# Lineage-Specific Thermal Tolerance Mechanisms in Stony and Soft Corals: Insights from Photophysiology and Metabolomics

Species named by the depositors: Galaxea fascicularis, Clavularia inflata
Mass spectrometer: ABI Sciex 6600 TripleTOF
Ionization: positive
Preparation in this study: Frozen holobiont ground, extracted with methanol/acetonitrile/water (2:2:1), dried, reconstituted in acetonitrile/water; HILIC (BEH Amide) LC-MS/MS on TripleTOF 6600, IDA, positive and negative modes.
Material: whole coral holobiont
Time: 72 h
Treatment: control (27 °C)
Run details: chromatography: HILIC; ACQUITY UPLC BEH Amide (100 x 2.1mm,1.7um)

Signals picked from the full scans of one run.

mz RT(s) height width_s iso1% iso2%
671.354 32 1.3e7 3 52 -
709.293 32 1.2e7 5 - -
729.359 32 1.2e7 2 - -
592.190 32 1.1e7 3 - -
560.321 32 1.0e7 3 - -
517.193 32 9.2e6 3 - -
579.305 32 6.8e6 14 - -
571.201 32 6.7e6 6 - -
446.154 32 3.2e6 3 - -
572.208 33 1.4e7 3 - -
299.200 33 1.3e7 6 - -
203.179 33 1.1e7 7 - -
604.311 33 1.1e7 3 - -
676.332 33 1.1e7 3 - -
586.224 33 9.1e6 3 - -
501.296 33 7.8e6 5 - -
495.197 33 7.6e6 3 - -
402.130 33 6.5e6 7 - -
663.321 33 6.4e6 3 - -
597.318 33 5.2e6 3 - -
463.153 33 4.7e6 3 - -
630.338 33 4.6e6 3 - -
166.013 33 1.3e7 9 - -
173.034 33 1.3e7 3 - -
217.061 33 1.0e7 4 - -
299.123 33 1.0e7 4 - -
264.087 33 7.9e6 6 - -
291.061 33 7.7e6 2 - -
282.097 33 6.5e6 3 - -
310.092 33 6.4e6 3 - -
293.077 33 5.5e6 2 - -
324.107 33 4.4e6 3 - -
558.193 33 4.3e6 3 - -
542.274 34 1.5e7 6 - -
759.369 34 1.4e7 3 - -
641.239 34 1.2e7 8 - -
428.243 34 1.1e7 3 - -
626.256 34 6.8e6 3 - -
567.194 34 6.6e6 3 - -
219.076 34 6.1e6 7 - -
